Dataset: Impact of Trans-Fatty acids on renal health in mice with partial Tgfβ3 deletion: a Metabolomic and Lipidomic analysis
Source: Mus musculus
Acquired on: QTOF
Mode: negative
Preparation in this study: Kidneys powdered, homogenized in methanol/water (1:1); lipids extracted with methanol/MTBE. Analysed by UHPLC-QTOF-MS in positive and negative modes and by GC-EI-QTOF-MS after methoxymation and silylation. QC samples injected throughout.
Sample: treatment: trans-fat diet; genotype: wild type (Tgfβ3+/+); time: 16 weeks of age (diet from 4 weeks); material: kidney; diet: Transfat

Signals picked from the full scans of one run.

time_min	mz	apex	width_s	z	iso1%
33.42	337.863	2.7e3	36	-	-
33.42	96.939	1.9e3	43	-	-
33.42	539.896	1.8e3	41	-	-
33.42	1075.613	1.6e3	11	-	-
33.42	604.791	1.5e3	35	-	-
33.42	1061.636	1.4e3	27	-	-
33.42	390.906	1.3e3	59	-	-
33.42	606.790	1.1e3	29	-	-
33.42	525.916	1.1e3	31	-	-
33.44	139.892	2.4e3	38	-	-
33.44	170.912	2.3e3	40	-	-
33.44	404.849	1.7e3	39	-	-
33.44	376.927	1.6e3	28	-	-
33.44	178.911	1.6e3	37	-	-
33.44	471.834	1.5e3	31	-	-
33.44	495.835	1.4e3	8	-	-
33.44	672.778	1.3e3	37	-	-
33.44	330.886	1.2e3	30	-	-
33.44	348.907	1.1e3	22	-	-
33.44	686.754	1.1e3	35	-	-
33.44	588.816	1.1e3	7	-	-
33.45	206.942	2.9e3	38	-	-
33.45	203.941	2.9e3	40	-	-
33.45	191.932	2.8e3	16	-	-
33.45	526.851	2.7e3	24	1	37
33.45	188.946	2.5e3	31	-	-
33.45	157.931	2.0e3	23	-	-
33.45	172.909	1.8e3	25	-	-
33.45	175.910	1.7e3	36	-	-
33.45	658.804	1.5e3	8	-	-
33.45	363.883	1.5e3	12	-	-
33.45	557.868	1.4e3	12	-	-
33.45	353.900	1.4e3	37	-	-
33.45	485.857	1.4e3	29	-	-
33.45	538.804	1.2e3	4	-	-
33.45	660.812	1.2e3	33	-	-
33.45	644.825	1.1e3	5	-	-
33.45	654.804	1.0e3	12	-	-
33.45	480.858	1.0e3	5	-	-
33.47	188.933	3.0e3	12	-	-
33.47	512.873	3.0e3	12	1	34
33.47	334.866	2.3e3	11	-	-
33.47	232.892	2.3e3	18	-	-
33.47	303.913	2.2e3	10	-	-
33.47	534.806	2.2e3	9	-	-
33.47	602.785	2.1e3	10	-	-
33.47	536.806	2.0e3	9	-	-
33.47	219.952	1.9e3	84	-	-
33.47	70.999	1.6e3	11	-	-
33.47	372.900	1.5e3	10	-	-
33.47	674.780	1.3e3	34	-	-
33.47	347.909	1.2e3	11	-	-
33.47	395.900	1.1e3	42	-	-
33.47	98.906	1.0e3	4	-	-
33.47	499.834	1.0e3	9	-	-
33.49	388.874	3.1e3	12	-	-
33.49	163.978	2.7e3	39	-	-
33.49	178.951	2.7e3	8	-	-
33.49	318.892	2.3e3	9	-	-
33.49	115.991	2.0e3	8	-	-
33.49	470.820	1.9e3	11	-	-
33.49	465.822	1.9e3	6	-	-
33.49	586.815	1.8e3	7	-	-
33.49	497.843	1.8e3	13	-	-
33.49	493.853	1.5e3	21	-	-
33.49	518.831	1.5e3	6	-	-
33.49	648.789	1.3e3	6	-	-
33.49	502.851	1.2e3	10	-	-
33.49	732.741	1.2e3	6	-	-
33.49	668.767	1.1e3	9	-	-
33.50	452.846	2.7e3	8	-	-
33.50	57.962	2.5e3	43	-	-
33.50	86.976	2.2e3	9	-	-
33.50	598.778	2.1e3	8	-	-
33.50	596.782	2.0e3	6	-	-
33.50	614.755	2.0e3	11	-	-
33.50	278.908	2.0e3	7	-	-
33.50	308.906	1.9e3	11	-	-
33.50	616.754	1.9e3	9	-	-
33.50	664.766	1.6e3	5	-	-
33.50	418.893	1.6e3	4	-	-
33.50	580.800	1.5e3	5	-	-
33.50	748.717	1.4e3	7	-	-
33.50	449.847	1.3e3	4	-	-
33.50	272.959	1.2e3	6	-	-
33.50	365.884	1.1e3	27	-	-
33.50	584.802	1.0e3	5	-	-
33.52	164.928	2.9e3	16	-	-
33.52	122.931	2.9e3	14	-	-
33.52	612.757	2.4e3	7	-	-
33.52	511.828	2.3e3	9	-	-
33.52	567.773	2.1e3	6	-	-
33.52	294.884	2.1e3	6	-	-
33.52	211.919	2.1e3	14	-	-
33.52	312.857	1.8e3	11	-	-
33.52	521.775	1.8e3	7	-	-
33.52	116.986	1.8e3	11	-	-
33.52	97.946	1.7e3	58	-	-
33.52	548.797	1.6e3	9	-	-
33.52	454.846	1.6e3	10	-	-
